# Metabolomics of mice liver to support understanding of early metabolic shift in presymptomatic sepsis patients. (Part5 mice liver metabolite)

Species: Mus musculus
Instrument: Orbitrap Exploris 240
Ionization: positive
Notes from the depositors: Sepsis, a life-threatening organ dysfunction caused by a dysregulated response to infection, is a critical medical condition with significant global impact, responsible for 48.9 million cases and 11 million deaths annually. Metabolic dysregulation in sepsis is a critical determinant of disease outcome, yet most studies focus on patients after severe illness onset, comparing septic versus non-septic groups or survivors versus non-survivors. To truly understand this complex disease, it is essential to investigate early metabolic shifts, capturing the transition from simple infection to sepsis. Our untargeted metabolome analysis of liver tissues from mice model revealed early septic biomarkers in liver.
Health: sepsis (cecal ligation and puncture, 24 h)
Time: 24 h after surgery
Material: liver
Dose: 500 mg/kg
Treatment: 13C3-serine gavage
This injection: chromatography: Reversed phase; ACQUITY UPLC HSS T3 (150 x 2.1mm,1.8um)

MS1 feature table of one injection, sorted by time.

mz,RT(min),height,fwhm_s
452.870,8.27,2.9e5,3
428.891,8.27,2.4e5,3
343.209,8.27,2.4e5,3
450.825,8.27,1.8e5,49
281.247,8.27,1.7e5,41
200.173,8.27,1.4e5,6
469.296,8.28,1.1e6,3
288.253,8.28,9.9e5,3
447.283,8.28,7.5e5,3
744.453,8.28,5.9e5,3
788.479,8.28,4.5e5,3
832.505,8.28,3.8e5,5
290.209,8.28,2.1e5,5
128.071,8.28,1.2e5,34
268.227,8.29,7.0e5,3
700.427,8.29,5.0e5,4
656.400,8.29,4.6e5,3
337.271,8.29,3.9e5,11
243.195,8.29,2.1e5,10
568.347,8.29,2.1e5,3
733.453,8.29,2.0e5,3
207.174,8.29,1.1e5,8
325.201,8.32,5.1e5,4
689.427,8.32,4.7e5,4
711.440,8.32,2.6e5,7
723.934,8.32,2.4e5,5
723.684,8.32,1.9e5,4
667.414,8.33,8.7e5,3
185.154,8.33,4.1e5,3
167.143,8.33,3.4e5,3
279.195,8.33,2.6e5,3
267.157,8.33,2.4e5,3
149.132,8.33,2.2e5,5
567.364,8.33,1.8e5,3
209.190,8.34,1.0e6,3
249.183,8.34,9.5e5,3
191.179,8.34,9.2e5,5
135.117,8.34,4.4e5,4
153.127,8.34,3.0e5,4
121.101,8.34,1.6e5,20
107.085,8.34,1.5e5,24
97.065,8.34,1.3e5,22
310.201,8.35,6.8e5,3
315.157,8.35,3.5e5,3
183.174,8.35,1.6e5,14
130.086,8.35,1.3e5,36
294.206,8.36,9.4e5,3
876.531,8.36,7.6e5,3
221.117,8.36,5.7e5,3
920.557,8.36,4.9e5,3
272.258,8.36,3.5e5,3
237.185,8.36,2.9e5,7
964.584,8.36,2.6e5,3
277.180,8.36,2.2e5,5
116.071,8.36,1.2e5,30
832.505,8.37,1.3e6,4
403.256,8.37,7.4e5,3
211.169,8.37,4.5e5,9
101.023,8.37,4.4e5,3
438.769,8.37,2.4e5,3
416.756,8.37,2.4e5,3
307.248,8.37,2.4e5,5
392.243,8.37,2.2e5,3
460.781,8.37,2.1e5,10
295.226,8.37,1.6e5,25
175.096,8.38,7.2e5,3
436.269,8.38,3.7e5,3
119.034,8.38,3.7e5,3
269.173,8.38,3.0e5,4
157.086,8.38,2.2e5,3
568.348,8.39,1.2e6,3
524.322,8.39,8.4e5,3
480.296,8.39,6.4e5,3
283.175,8.39,1.4e5,60
186.149,8.39,1.2e5,28
123.092,8.39,1.2e5,25
189.073,8.40,1.3e6,73
367.257,8.41,4.6e5,3
330.227,8.42,3.2e5,3
86.060,8.42,2.8e5,4
296.222,8.42,2.4e5,3
216.196,8.42,1.9e5,3
104.071,8.42,1.2e5,3
183.102,8.44,4.7e5,5
256.191,8.44,4.3e5,3
165.091,8.44,2.4e5,5
135.080,8.44,2.3e5,5
310.201,8.45,7.7e5,3
205.159,8.45,4.3e5,3
368.301,8.45,4.1e5,3
265.180,8.45,2.5e5,4
198.185,8.46,2.6e5,4
87.077,8.46,2.3e5,43
301.248,8.47,6.6e5,3
289.194,8.47,2.8e5,3
291.195,8.48,1.0e6,4
331.188,8.48,8.3e5,4
165.055,8.48,3.4e5,4
253.143,8.48,3.1e5,5
197.081,8.48,2.7e5,4
181.159,8.48,1.5e5,3
347.162,8.48,1.3e5,3
365.278,8.49,8.0e5,3
240.232,8.49,3.8e5,3
186.185,8.50,3.0e5,3
293.174,8.50,1.5e5,6
183.078,8.50,1.3e5,23
279.195,8.50,1.2e5,3
280.248,8.51,7.2e5,3
263.222,8.51,4.9e5,4
221.117,8.52,1.2e6,4
238.144,8.52,5.3e5,4
294.206,8.52,3.6e5,4
320.243,8.52,3.3e5,6
315.135,8.52,3.3e5,4
230.211,8.53,3.9e5,5
367.245,8.53,1.6e5,4
327.253,8.53,1.3e5,4
313.237,8.53,1.3e5,5
200.173,8.55,1.2e5,23
253.215,8.56,2.0e5,11
594.396,8.56,1.9e5,3
241.216,8.60,1.8e5,28
235.169,8.61,1.1e6,3
256.300,8.61,7.4e5,5
213.185,8.63,1.5e5,20
279.195,8.63,1.4e5,3
297.204,8.64,5.8e5,63
337.246,8.65,2.0e5,5
247.167,8.65,1.7e5,5
255.122,8.65,1.3e5,3
267.157,8.67,8.4e5,3
189.112,8.67,6.6e5,4
129.055,8.67,6.6e5,4
87.044,8.67,6.2e5,4
101.060,8.67,3.2e5,5
316.321,8.67,2.3e5,3
704.010,8.67,1.2e5,14
332.279,8.69,4.5e5,3
279.232,8.69,4.4e5,4
337.235,8.69,4.2e5,3
315.253,8.69,3.4e5,3
297.242,8.70,4.9e5,3
382.295,8.70,4.7e5,3
181.159,8.70,1.8e5,4
315.264,8.71,7.3e5,7
163.148,8.71,1.3e5,3
681.997,8.71,1.2e5,7
263.889,8.72,1.2e5,23
177.993,8.72,1.2e5,32
219.174,8.74,3.3e5,7
288.253,8.74,2.9e5,4
186.185,8.74,2.2e5,3
194.115,8.74,1.9e5,58
87.084,8.74,1.7e5,5
298.877,8.74,1.3e5,24
120.102,8.74,1.2e5,22
212.201,8.75,4.8e5,4
279.204,8.75,3.7e5,3
163.075,8.75,2.7e5,5
177.127,8.76,3.3e5,5
98.984,8.76,3.2e5,5
353.266,8.76,3.1e5,60
211.109,8.76,2.7e5,5
155.047,8.76,1.6e5,5
176.120,8.76,1.4e5,3
553.407,8.76,1.3e5,13
343.154,8.76,1.3e5,3
193.122,8.78,1.7e5,5
133.086,8.79,1.4e5,41
227.128,8.79,1.3e5,24
176.972,8.79,1.3e5,46
581.232,8.80,4.3e5,4
130.963,8.80,2.1e5,24
269.211,8.80,2.1e5,10
635.152,8.80,2.0e5,3
603.213,8.80,1.8e5,4
145.967,8.80,1.7e5,71
175.090,8.80,1.5e5,16
169.122,8.80,1.5e5,64
146.081,8.80,1.5e5,41
467.239,8.81,1.3e6,4
841.654,8.81,1.3e6,3
376.293,8.81,9.6e5,4
213.149,8.81,8.8e5,5
879.551,8.81,8.2e5,3
863.587,8.81,7.9e5,3
868.655,8.81,5.1e5,3
93.628,8.81,4.9e5,3
457.358,8.81,4.2e5,4
413.320,8.81,4.1e5,3
94.180,8.81,3.8e5,3
513.245,8.81,3.6e5,3
304.175,8.81,2.7e5,27
497.272,8.81,2.5e5,3
431.319,8.81,2.5e5,3
85.065,8.81,2.3e5,7
341.277,8.81,2.0e5,3
136.022,8.81,1.8e5,61
172.152,8.81,1.7e5,35
432.280,8.81,1.6e5,41
278.888,8.81,1.5e5,60
682.491,8.81,1.4e5,12
444.362,8.82,1.3e6,4
451.276,8.82,9.7e5,5
203.086,8.82,7.8e5,3
316.321,8.82,6.5e5,3
778.597,8.82,5.5e5,3
412.336,8.82,4.4e5,3
474.354,8.82,4.3e5,4
503.290,8.82,4.2e5,4
824.625,8.82,3.8e5,3
613.170,8.82,3.5e5,4
394.303,8.82,2.5e5,3
427.327,8.82,1.8e5,3
759.573,8.82,1.7e5,11
300.202,8.82,1.1e5,45
783.552,8.83,1.1e6,3
349.258,8.83,6.8e5,4
267.172,8.83,5.1e5,5
271.238,8.83,2.4e5,5
678.339,8.83,1.8e5,8
153.091,8.83,1.2e5,49
257.211,8.84,1.4e6,4
310.310,8.84,1.2e6,12
366.285,8.84,7.3e5,4
397.237,8.84,3.2e5,3
392.285,8.84,1.6e5,5
344.228,8.84,1.6e5,66
186.149,8.84,1.6e5,14
127.956,8.84,1.4e5,45
387.214,8.85,7.0e5,3
248.258,8.85,4.6e5,3
380.300,8.85,4.1e5,3
310.201,8.85,3.4e5,3
239.070,8.85,2.9e5,3
277.237,8.85,1.5e5,3
681.997,8.85,1.5e5,9
335.125,8.86,1.3e6,3
332.292,8.86,3.4e5,7
351.099,8.86,2.9e5,3
318.300,8.86,1.5e5,3
195.102,8.87,6.2e5,3
265.216,8.87,4.8e5,4
177.091,8.87,1.8e5,3
181.050,8.87,1.7e5,3
266.209,8.88,1.2e6,3
269.248,8.88,5.2e5,5
223.096,8.88,3.4e5,3
297.242,8.88,1.4e5,16
309.119,8.90,2.4e5,3
115.039,8.90,1.5e5,22
87.084,8.91,1.9e5,5
445.276,8.91,1.4e5,4
217.068,8.91,1.2e5,9
378.249,8.92,2.6e5,3
503.822,8.92,1.9e5,5
129.055,8.93,7.2e5,4
383.204,8.93,6.5e5,4
203.128,8.93,3.7e5,5
281.173,8.93,3.4e5,3
143.070,8.93,2.7e5,4
111.044,8.93,1.9e5,9
686.439,8.93,1.9e5,3
251.185,8.93,1.3e5,14
213.185,8.93,1.2e5,11
236.072,8.93,1.2e5,11
223.064,8.94,1.1e6,3
371.101,8.94,6.1e5,3
167.055,8.94,5.9e5,4
298.082,8.94,4.7e5,4
381.298,8.94,3.2e5,13
299.062,8.94,3.1e5,3
299.079,8.94,2.9e5,3
411.094,8.94,2.7e5,3
698.263,8.94,2.4e5,12
181.071,8.94,2.2e5,3
149.045,8.94,2.1e5,3
194.116,8.94,1.8e5,13
683.294,8.94,1.8e5,11
207.174,8.94,1.7e5,17
87.084,8.95,1.9e5,6
335.165,8.95,1.4e5,3
553.408,8.96,1.9e5,14
330.210,8.96,1.7e5,6
116.107,8.96,1.5e5,24
317.115,8.97,5.0e5,3
181.050,8.97,4.3e5,3
359.291,8.97,2.7e5,4
310.201,8.97,1.5e5,3
233.211,8.98,4.9e5,4
100.112,8.98,1.5e5,11
226.141,8.98,1.4e5,12
332.331,8.99,3.1e5,3
88.112,8.99,1.2e5,13
217.143,9.01,3.0e5,5
277.237,9.01,2.9e5,3
659.482,9.01,2.2e5,9
309.204,9.01,1.6e5,23
288.922,9.01,1.2e5,4
399.235,9.02,6.7e5,4
359.243,9.02,3.5e5,4
87.084,9.02,2.1e5,14
271.227,9.04,1.3e6,5
285.242,9.04,8.0e5,5
293.209,9.04,2.9e5,4
253.216,9.04,1.5e5,14
399.179,9.05,1.8e5,3
783.573,9.05,1.4e5,8
233.190,9.06,1.1e6,3
503.822,9.06,1.0e6,5
292.285,9.06,7.4e5,3
275.258,9.06,7.2e5,4
275.222,9.06,6.4e5,4
355.215,9.06,3.2e5,4
183.174,9.06,1.8e5,5
119.959,9.06,1.7e5,62
181.122,9.06,1.4e5,16
790.372,9.06,1.2e5,5
322.952,9.06,1.2e5,14
316.285,9.07,2.2e5,3
298.877,9.07,1.3e5,17
719.491,9.08,6.8e5,3
392.281,9.08,6.3e5,6
397.237,9.08,5.6e5,7
375.254,9.08,3.3e5,4
406.297,9.08,3.1e5,5
415.247,9.08,2.9e5,6
316.321,9.08,2.1e5,3
422.348,9.08,1.3e5,3
227.127,9.08,1.3e5,15
183.078,9.08,1.2e5,19
357.244,9.09,4.4e5,5
288.225,9.09,2.3e5,77
411.253,9.09,2.0e5,4
659.983,9.09,2.0e5,13
131.070,9.09,1.7e5,3
280.105,9.09,1.2e5,23
128.071,9.09,1.2e5,25
689.491,9.09,1.2e5,6
789.146,9.10,2.5e5,5
269.210,9.10,1.3e5,7
130.086,9.10,1.2e5,18
321.167,9.11,6.2e5,4
297.082,9.11,3.9e5,5
834.096,9.11,2.9e5,4
116.986,9.11,2.0e5,77
226.951,9.11,1.8e5,23
746.931,9.13,2.2e5,11
945.509,9.13,1.8e5,5
416.367,9.14,1.3e6,4
363.320,9.14,3.0e5,3
710.435,9.14,2.7e5,5
250.178,9.14,1.4e5,3
421.323,9.15,2.5e5,3
685.436,9.15,2.0e5,23
163.112,9.15,1.8e5,7
945.641,9.16,2.1e5,3
683.294,9.16,1.9e5,7
749.348,9.17,4.0e5,8
746.878,9.17,3.7e5,12
269.247,9.17,1.3e5,7
416.268,9.18,1.1e6,3
459.179,9.18,8.8e5,3
247.227,9.18,8.2e5,7
423.241,9.18,5.7e5,4
709.435,9.18,4.8e5,5
467.205,9.18,3.8e5,3
747.824,9.18,3.3e5,8
445.223,9.18,2.7e5,3
747.509,9.18,2.2e5,5
119.959,9.18,1.2e5,5
146.081,9.18,1.1e5,5
421.223,9.19,1.2e6,3
319.284,9.19,8.3e5,4
834.274,9.19,7.9e5,11
675.651,9.19,3.1e5,5
709.585,9.19,2.2e5,4
705.684,9.19,2.2e5,5
675.796,9.19,1.8e5,5
133.086,9.19,1.7e5,8
172.152,9.19,1.3e5,5
326.378,9.20,1.3e6,4
787.870,9.20,1.1e6,8
788.149,9.20,5.8e5,10
427.267,9.20,5.4e5,5
709.134,9.20,4.7e5,6
886.165,9.20,3.4e5,11
747.877,9.20,2.7e5,3
834.625,9.20,2.5e5,10
698.264,9.20,2.4e5,9
711.930,9.20,2.3e5,5
528.410,9.20,2.0e5,8
387.274,9.20,2.0e5,5
213.185,9.20,1.9e5,4
169.086,9.20,1.5e5,23
361.327,9.20,1.3e5,5
291.253,9.21,1.1e6,8
308.280,9.21,5.5e5,8
335.279,9.21,5.2e5,8
